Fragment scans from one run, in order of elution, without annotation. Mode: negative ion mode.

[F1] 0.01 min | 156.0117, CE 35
{"peaks": [[78.9721, 47], [79.9800, 52], [92.0494, 729], [156.0116, 999]]}

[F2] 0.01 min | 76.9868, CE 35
{"peaks": [[59.9840, 999], [76.9868, 38]]}

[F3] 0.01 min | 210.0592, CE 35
{"peaks": [[63.9612, 479], [64.9690, 157], [93.0335, 34], [141.0006, 999], [146.0967, 50], [210.0590, 853]]}

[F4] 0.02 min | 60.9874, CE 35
{"peaks": [[60.9875, 999], [60.9918, 794]]}

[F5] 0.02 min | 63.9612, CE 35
{"peaks": [[63.9612, 999], [63.9913, 39]]}

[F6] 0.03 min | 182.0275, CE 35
{"peaks": [[63.9612, 999], [64.9690, 399], [79.9561, 38], [91.0542, 101], [104.9877, 21], [105.9956, 23], [116.0494, 35], [118.0652, 129], [141.0006, 227], [182.0274, 547]]}

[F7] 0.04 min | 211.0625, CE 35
{"peaks": [[63.9612, 608], [64.9691, 250], [79.9562, 16], [93.0334, 18], [94.0368, 23], [141.0006, 615], [142.0042, 760], [147.1001, 72], [196.0391, 16], [211.0625, 999]]}

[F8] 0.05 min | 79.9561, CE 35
{"peaks": [[79.9562, 999]]}

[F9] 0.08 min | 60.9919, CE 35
{"peaks": [[60.9919, 999]]}

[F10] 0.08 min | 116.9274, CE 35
{"peaks": [[73.0283, 13], [90.0086, 13], [99.9246, 243], [116.9274, 999]]}

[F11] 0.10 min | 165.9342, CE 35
{"peaks": [[60.9536, 855], [75.0971, 999], [155.1087, 901]]}

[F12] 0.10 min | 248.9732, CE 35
{"peaks": [[50.7508, 83], [52.6855, 82], [67.5891, 93], [118.3779, 119], [148.8214, 101], [153.5848, 114], [161.2675, 99], [218.8285, 999], [225.6593, 96], [236.3373, 114]]}

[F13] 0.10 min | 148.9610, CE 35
{"peaks": [[61.1108, 955], [61.7311, 916], [66.6579, 999]]}

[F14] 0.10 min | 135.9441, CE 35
{"peaks": [[80.9639, 204], [100.0801, 173], [109.9411, 999], [135.9442, 387]]}

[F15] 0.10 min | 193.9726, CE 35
{"peaks": [[61.9871, 512], [65.9973, 392], [68.0128, 346], [81.0448, 160], [82.0399, 249], [83.0238, 212], [95.0239, 370], [96.0080, 413], [97.0397, 212], [98.0235, 183], [109.0395, 450], [110.0235, 293], [117.0643, 180], [122.0236, 177], [123.0193, 209], [124.0390, 192], [124.0507, 325], [134.0349, 259], [137.0348, 162], [152.0454, 295], [167.0455, 245], [193.9724, 999]]}

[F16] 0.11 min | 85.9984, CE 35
{"peaks": [[85.9984, 999], [86.0235, 19]]}

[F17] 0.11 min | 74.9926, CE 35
{"peaks": [[59.9661, 20], [72.9919, 5], [74.9926, 999]]}

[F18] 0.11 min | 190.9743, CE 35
{"peaks": [[50.7569, 248], [54.5784, 247], [55.8764, 248], [64.4054, 276], [75.4143, 270], [92.7842, 261], [115.1811, 276], [117.7502, 251], [127.4715, 267], [176.8957, 288], [190.9745, 999]]}

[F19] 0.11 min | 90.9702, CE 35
{"peaks": [[50.0024, 736], [59.9661, 118], [64.0054, 48], [64.0180, 115], [65.0133, 40], [74.9896, 999], [75.9610, 27], [90.9702, 260]]}

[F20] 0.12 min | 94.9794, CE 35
{"peaks": [[68.0130, 28], [76.9688, 999], [94.9794, 458]]}

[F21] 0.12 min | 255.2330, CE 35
{"peaks": [[130.0700, 7], [153.9195, 10], [180.0879, 8], [255.2329, 999]]}

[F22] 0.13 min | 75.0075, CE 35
{"peaks": [[52.4029, 40], [59.9660, 275], [69.1592, 39], [69.2669, 37], [72.8395, 43], [72.9920, 51], [75.0076, 999]]}

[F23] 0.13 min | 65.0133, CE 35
{"peaks": [[64.0055, 51], [64.9690, 6], [65.0133, 999]]}

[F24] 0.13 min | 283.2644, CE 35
{"peaks": [[58.9771, 8], [85.8860, 8], [138.1321, 7], [145.8563, 7], [218.8106, 78], [221.0499, 8], [265.2532, 9], [283.2642, 999]]}

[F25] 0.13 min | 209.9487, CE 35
{"peaks": [[61.9871, 999], [209.9486, 102]]}

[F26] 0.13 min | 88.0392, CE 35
{"peaks": [[80.0432, 49], [84.8742, 37], [88.0392, 999]]}

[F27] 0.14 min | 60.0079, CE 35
{"peaks": [[59.9840, 999], [60.0078, 837]]}

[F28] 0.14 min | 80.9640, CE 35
{"peaks": [[63.9612, 6], [65.0132, 16], [80.9640, 999]]}

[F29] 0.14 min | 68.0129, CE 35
{"peaks": [[50.0024, 821], [65.9973, 30], [68.0130, 999]]}

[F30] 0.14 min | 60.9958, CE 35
{"peaks": [[60.9919, 999]]}

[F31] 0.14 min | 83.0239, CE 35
{"peaks": [[56.0004, 5], [65.0133, 10], [66.8856, 6], [68.0004, 23], [83.0239, 999]]}

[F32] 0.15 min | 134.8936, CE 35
{"peaks": [[65.0133, 8], [82.0399, 10], [92.0242, 9], [93.0446, 6], [99.9246, 23], [134.8936, 999]]}

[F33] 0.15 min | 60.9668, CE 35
{"peaks": [[60.9919, 999]]}

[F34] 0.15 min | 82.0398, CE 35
{"peaks": [[63.9650, 35], [64.0180, 66], [65.9972, 106], [66.0085, 176], [75.9421, 40], [82.0399, 999]]}

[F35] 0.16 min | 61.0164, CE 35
{"peaks": [[60.9919, 999]]}

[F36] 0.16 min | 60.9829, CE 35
{"peaks": [[60.9919, 999]]}

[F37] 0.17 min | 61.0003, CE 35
{"peaks": [[60.9919, 999]]}

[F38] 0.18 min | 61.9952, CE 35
{"peaks": [[61.9871, 999]]}

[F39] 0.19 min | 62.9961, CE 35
{"peaks": [[60.9918, 8], [62.9961, 999]]}

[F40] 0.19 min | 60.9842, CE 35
{"peaks": [[60.9919, 999]]}

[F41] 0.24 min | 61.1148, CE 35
{"peaks": [[60.9919, 999]]}

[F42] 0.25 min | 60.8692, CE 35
{"peaks": [[60.9919, 999]]}

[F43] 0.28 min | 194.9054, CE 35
{"peaks": [[56.8996, 14], [96.9590, 15], [106.0396, 15], [116.9274, 56], [176.8946, 558], [177.9022, 18], [194.9053, 999]]}

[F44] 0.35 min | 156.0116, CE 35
{"peaks": [[78.9722, 44], [79.9800, 54], [92.0494, 708], [156.0116, 999]]}

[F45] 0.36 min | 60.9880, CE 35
{"peaks": [[60.9919, 999]]}

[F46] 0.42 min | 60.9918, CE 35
{"peaks": [[60.9919, 999]]}

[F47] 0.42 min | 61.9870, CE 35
{"peaks": [[61.9871, 999], [61.9951, 256]]}

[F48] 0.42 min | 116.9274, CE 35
{"peaks": [[73.0282, 8], [99.9246, 254], [116.9274, 999]]}

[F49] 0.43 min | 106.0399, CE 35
{"peaks": [[64.0180, 151], [65.0133, 184], [79.0290, 12], [106.0399, 999]]}

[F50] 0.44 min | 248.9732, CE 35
{"peaks": [[248.9732, 999]]}

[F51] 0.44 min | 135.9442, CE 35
{"peaks": [[109.9409, 999], [135.9441, 456]]}

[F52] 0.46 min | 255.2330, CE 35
{"peaks": [[137.1381, 8], [150.9650, 8], [190.0040, 9], [222.1262, 18], [222.1395, 35], [255.2329, 999]]}

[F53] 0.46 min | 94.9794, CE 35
{"peaks": [[76.9688, 999], [94.9794, 455]]}

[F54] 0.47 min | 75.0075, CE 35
{"peaks": [[50.2814, 91], [59.9660, 762], [62.2048, 94], [75.0075, 999]]}

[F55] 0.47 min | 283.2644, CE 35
{"peaks": [[78.9352, 8], [110.9029, 10], [115.1322, 8], [227.9271, 17], [283.2643, 999]]}

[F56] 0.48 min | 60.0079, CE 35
{"peaks": [[59.9840, 999], [60.0078, 504]]}

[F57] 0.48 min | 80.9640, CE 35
{"peaks": [[63.9612, 7], [64.0180, 9], [65.0132, 27], [80.9640, 999]]}

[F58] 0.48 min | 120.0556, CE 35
{"peaks": [[65.0132, 19], [73.8927, 19], [79.0289, 47], [84.8679, 19], [116.0554, 19], [120.0556, 999]]}

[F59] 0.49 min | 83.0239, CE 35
{"peaks": [[50.0313, 8], [68.0004, 30], [70.0348, 8], [79.0644, 11], [83.0239, 999]]}

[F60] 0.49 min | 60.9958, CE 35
{"peaks": [[60.9663, 5], [60.9919, 999], [61.0165, 6]]}

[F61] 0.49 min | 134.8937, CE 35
{"peaks": [[82.9210, 5], [98.9785, 5], [99.9246, 20], [134.8936, 999]]}

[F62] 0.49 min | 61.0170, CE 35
{"peaks": [[60.9919, 999]]}

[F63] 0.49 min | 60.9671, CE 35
{"peaks": [[60.9919, 999], [61.0166, 5]]}

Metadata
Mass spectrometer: Thermo Scientific Q Exactive
Sample: run type: pooled QC; dilution factor: 1; ms instrument: QE HF Orbitrap; material: Suspended Marine Particulate Matter
Dataset: Glycine betaine uptake and metabolism in marine microbial communities
Repository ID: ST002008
